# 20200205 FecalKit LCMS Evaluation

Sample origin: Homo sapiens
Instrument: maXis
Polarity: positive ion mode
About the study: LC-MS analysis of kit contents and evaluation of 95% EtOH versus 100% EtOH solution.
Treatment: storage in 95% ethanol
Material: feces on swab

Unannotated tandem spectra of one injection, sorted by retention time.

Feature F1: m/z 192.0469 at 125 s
ProductMz,Intensity [%]
128.0244,17
146.0372,100
147.0396,7
192.0471,58

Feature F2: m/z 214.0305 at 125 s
ProductMz,Intensity [%]
84.0483,7
84.9281,10
85.0540,4
102.0289,4
121.0231,4
125.9605,11
127.0168,5
143.0602,4
152.9993,3
155.0123,3
155.0481,3
166.0411,4
166.0686,4
168.0592,14
169.0686,7
185.1423,4
200.0163,5
200.9718,4
202.0838,4
206.9242,5
208.0797,4
214.0301,100

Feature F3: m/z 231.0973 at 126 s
ProductMz,Intensity [%]
86.0652,4
115.0256,4
129.0784,8
130.0395,4
132.0736,4
143.0490,7
146.0367,10
154.0438,7
156.0611,11
158.0756,100
159.0768,6
168.0607,13
172.0532,5
183.9880,11
188.0513,29
189.0304,4
196.0570,4
212.0795,4
214.0669,24
215.0737,7
220.0284,17
231.0974,72

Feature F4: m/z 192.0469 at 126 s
ProductMz,Intensity [%]
128.0242,19
146.0372,100
147.0397,9
192.0472,58

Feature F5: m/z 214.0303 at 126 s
ProductMz,Intensity [%]
84.0512,5
102.0278,9
110.0459,9
125.9622,21
131.0719,5
141.1152,5
155.0479,6
160.0392,5
168.0590,22
168.0924,6
169.0656,13
182.0639,5
190.0386,5
191.0812,5
192.0189,5
192.0880,5
195.0311,5
195.0765,7
202.0772,7
203.0828,5
212.1119,5
214.0309,100

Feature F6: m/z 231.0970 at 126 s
ProductMz,Intensity [%]
84.0510,4
87.0707,4
110.0443,4
113.0331,3
119.0431,4
130.0422,16
143.0480,14
144.0542,6
146.0364,15
158.0748,100
159.0779,15
168.0589,18
172.0526,5
183.9877,7
188.0517,20
200.0558,6
201.9968,4
212.1059,4
214.0679,28
218.0458,3
221.0490,3
231.0977,72

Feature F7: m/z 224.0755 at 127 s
ProductMz,Intensity [%]
84.0491,8
97.9403,7
98.0717,5
122.0345,100
123.0380,6
135.9892,7
136.0527,10
144.0578,9
146.0368,7
159.0216,8
161.0843,13
164.0495,83
165.0515,10
166.0643,7
168.0064,5
170.0891,5
179.1021,8
182.0621,58
183.0639,5
206.0655,12
221.0276,5
224.0766,48

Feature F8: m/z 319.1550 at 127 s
ProductMz,Intensity [%]
84.0494,10
120.0551,6
129.0782,7
130.0604,7
139.0168,5
140.0445,6
143.0950,4
146.0375,5
155.0599,5
161.0896,5
171.0957,4
178.9996,5
180.0429,6
208.0817,6
219.0968,27
229.9996,8
230.0586,4
247.1149,5
248.0111,6
301.1415,11
317.1335,8
319.1570,100

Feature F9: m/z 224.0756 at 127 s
ProductMz,Intensity [%]
79.0246,4
110.0441,6
122.0344,99
123.0373,12
131.9975,4
144.0567,7
159.0222,5
159.9443,5
161.0837,9
164.0493,100
165.0531,6
180.0828,5
182.0618,71
183.0616,5
188.0470,4
193.8291,4
199.9779,4
200.9986,5
202.0670,7
203.0800,4
206.0627,26
224.0738,68

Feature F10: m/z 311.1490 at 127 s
ProductMz,Intensity [%]
110.0485,3
116.0433,4
130.0622,3
136.0521,3
139.0159,6
149.0484,7
153.0794,3
165.0312,2
181.0324,7
183.0939,3
193.0795,5
196.0878,2
211.0908,12
211.1260,4
215.0364,3
215.1353,2
269.1126,2
287.0874,2
295.1125,2
309.1303,3
309.1680,14
311.1493,100

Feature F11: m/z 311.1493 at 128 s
ProductMz,Intensity [%]
83.0177,3
86.0692,3
112.0128,3
120.0547,3
138.0617,3
139.0155,3
149.0484,9
163.0809,2
165.0828,4
166.0655,3
181.0309,6
193.0800,5
194.0786,3
195.1004,3
211.0908,16
247.0850,3
278.1119,3
282.0951,3
285.1364,2
293.1411,5
309.1699,8
311.1499,100

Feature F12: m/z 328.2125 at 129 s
ProductMz,Intensity [%]
84.0507,15
86.0651,18
127.0619,14
129.0760,17
152.0495,12
167.0493,10
182.0657,17
192.0846,15
193.0773,11
196.0853,10
210.0981,59
211.0976,20
211.1331,11
215.1205,100
216.1235,16
229.1357,42
309.1684,17
310.1336,14
311.1019,10
326.1223,10
326.1591,11
328.2139,77

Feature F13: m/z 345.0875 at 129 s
ProductMz,Intensity [%]
84.0136,15
86.0663,16
120.0573,15
123.0181,100
127.0609,12
130.0632,18
135.0207,13
139.0153,18
163.0215,36
168.0465,15
180.0820,26
187.0828,32
201.1063,18
215.0861,19
223.0426,15
229.1086,14
247.1171,13
283.0475,16
284.0490,13
327.0768,40
343.1684,13
345.0856,47

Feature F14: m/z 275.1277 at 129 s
ProductMz,Intensity [%]
75.0314,9
84.0500,12
86.0660,13
88.0081,13
112.0845,10
116.0462,9
119.0276,10
125.0398,10
135.0312,13
141.0493,12
146.0949,26
148.0533,9
176.0518,23
182.0630,9
184.0562,10
184.0759,10
198.0889,11
200.0535,22
216.0968,12
242.1825,10
256.0481,12
275.1295,100

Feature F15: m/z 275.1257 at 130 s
ProductMz,Intensity [%]
84.0504,17
86.0669,22
130.0424,10
146.0934,14
148.0517,11
160.0517,8
165.0540,8
166.0699,8
175.0650,9
194.0096,8
201.0745,8
217.0271,9
227.0940,7
227.1158,7
230.0639,18
241.0103,9
247.0797,11
251.0770,10
259.1285,8
260.0748,8
268.1155,8
275.1266,100

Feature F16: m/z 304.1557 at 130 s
ProductMz,Intensity [%]
84.0142,25
84.0506,35
116.0454,49
120.0539,28
130.0411,24
132.0591,28
133.0624,25
139.0643,15
144.0570,19
159.0692,100
160.0733,18
165.0847,16
184.0554,24
188.0505,21
204.0886,19
205.0804,38
259.1387,19
284.0996,17
287.1264,73
288.1246,22
302.1439,18
304.1556,46

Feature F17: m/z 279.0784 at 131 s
ProductMz,Intensity [%]
84.0498,2
86.0657,1
92.0204,7
108.0171,8
109.0217,1
124.0619,23
125.0660,3
129.0824,1
130.0432,1
155.9897,19
156.9939,3
157.9885,1
174.0037,2
186.0143,20
187.0162,3
200.0821,1
204.0262,21
205.0300,2
213.0982,2
214.0986,1
230.0986,1
279.0784,100

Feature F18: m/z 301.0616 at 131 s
ProductMz,Intensity [%]
86.0662,21
116.0436,9
130.0812,5
132.0551,5
132.0784,8
143.0914,6
146.0482,10
158.0493,6
171.0897,10
172.0930,5
185.0486,5
187.0694,5
187.1309,5
201.1051,13
207.1054,5
235.1293,5
245.1406,4
249.0797,5
255.0532,5
285.0933,5
299.1255,5
301.0617,100

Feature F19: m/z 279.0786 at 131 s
ProductMz,Intensity [%]
86.0667,1
92.0198,6
93.0269,1
108.0171,7
122.0463,1
124.0618,24
125.0637,2
155.9894,16
156.9907,1
186.0141,18
187.0171,1
188.0185,1
204.0264,17
205.0300,2
206.0236,1
213.0950,4
214.1021,1
215.1098,1
279.0788,100

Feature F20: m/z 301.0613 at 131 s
ProductMz,Intensity [%]
84.0509,3
86.0677,9
120.0569,3
130.0381,5
132.0753,3
143.0933,3
159.0702,5
170.0398,4
171.0944,4
188.0472,3
197.1449,3
200.0896,3
201.1022,3
205.0793,3
214.9830,4
217.1123,3
237.1552,3
254.0639,3
265.0792,3
284.1902,4
299.1317,4
301.0611,100

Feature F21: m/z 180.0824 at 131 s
ProductMz,Intensity [%]
80.0178,24
82.0314,2
83.0215,2
96.0493,2
97.9824,3
101.0309,22
104.9852,2
111.0168,2
134.0339,3
134.0756,2
135.0174,3
136.0500,3
137.0363,3
137.9462,3
138.0868,2
138.9385,2
139.0174,3
140.0801,2
140.9989,4
170.0267,2
174.9870,2
180.0812,100

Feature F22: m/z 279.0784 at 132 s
ProductMz,Intensity [%]
92.0203,5
93.0267,1
108.0173,8
122.0467,2
124.0614,26
125.0640,1
155.9894,17
156.9917,1
186.0138,19
187.0148,2
188.0108,1
196.0671,1
204.0265,19
205.0257,1
206.0252,1
213.0960,4
214.0977,1
279.0787,100

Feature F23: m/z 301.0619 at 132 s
ProductMz,Intensity [%]
84.0511,2
86.0658,4
129.0766,3
130.0415,2
132.0752,3
159.0966,2
161.0321,4
162.9379,2
171.0935,4
188.0546,4
207.9998,2
226.0092,4
235.1319,2
241.0867,3
255.0530,2
263.1261,2
282.1037,2
283.1009,3
285.0788,3
299.1007,2
299.1370,2
301.0624,100

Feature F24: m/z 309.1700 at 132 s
ProductMz,Intensity [%]
101.0306,2
116.0428,2
120.0543,3
129.0783,2
130.0696,2
136.0511,2
147.0683,3
152.0449,2
153.0358,2
156.0566,2
175.1030,2
191.0688,2
191.0974,4
201.1033,2
209.1106,33
210.1178,3
227.1001,2
235.0296,2
235.1222,2
307.0820,2
307.1593,5
309.1700,100

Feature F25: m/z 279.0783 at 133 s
ProductMz,Intensity [%]
92.0205,6
93.0266,1
108.0174,7
121.0638,1
122.0455,1
124.0616,21
125.0643,2
155.9899,18
156.9927,2
157.9832,1
186.0140,18
187.0159,1
188.0134,1
204.0262,17
205.0269,2
206.0220,1
213.0967,5
279.0786,100

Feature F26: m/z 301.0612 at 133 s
ProductMz,Intensity [%]
84.0136,2
84.0509,4
86.0656,8
110.0441,2
116.0475,1
120.0526,2
176.0481,2
180.9936,2
183.0966,2
200.0488,3
201.1080,2
203.1315,2
216.0720,2
226.0790,2
244.0482,2
284.0796,2
293.1497,2
294.1660,2
299.0800,2
299.1354,2
299.2152,2
301.0618,100

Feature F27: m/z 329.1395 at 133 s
ProductMz,Intensity [%]
84.0500,4
86.0662,6
91.0238,3
116.0452,4
119.0238,9
120.0544,9
121.0604,3
136.0514,100
137.0559,7
147.0920,3
150.0345,4
166.0630,8
183.1335,3
185.1466,6
213.1418,4
215.1247,3
229.1393,4
231.1562,6
327.0718,3
327.1253,5
327.1895,4
329.1379,25

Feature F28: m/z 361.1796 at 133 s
ProductMz,Intensity [%]
86.0655,30
118.0615,21
120.0538,18
121.0620,20
133.0523,23
137.0005,25
140.0462,20
151.0644,77
179.0605,47
189.1026,20
196.0892,100
201.1053,28
212.0731,21
213.1428,30
229.1037,100
244.1183,27
285.0566,27
327.0779,21
359.1313,30
359.1546,39
359.1923,23
361.1761,63

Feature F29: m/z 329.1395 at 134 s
ProductMz,Intensity [%]
107.0195,3
119.0223,12
120.0549,8
136.0515,100
137.0544,7
166.0648,6
169.1144,3
183.1275,3
197.1135,7
201.1018,3
206.0615,3
209.0725,3
211.1215,3
215.1212,4
229.1396,4
284.1199,3
312.1145,3
313.1035,3
327.0816,3
327.1119,4
327.1631,7
329.1396,19

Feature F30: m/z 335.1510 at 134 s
ProductMz,Intensity [%]
86.0657,5
118.9874,2
120.0544,2
129.0781,3
135.0319,6
142.9998,2
147.0359,2
156.0571,3
165.0458,2
186.0761,2
189.0906,2
192.1239,2
208.0775,2
235.0925,30
235.1334,2
236.0918,4
259.0895,2
316.1094,3
316.1534,2
319.8102,2
333.1797,3
335.1507,100
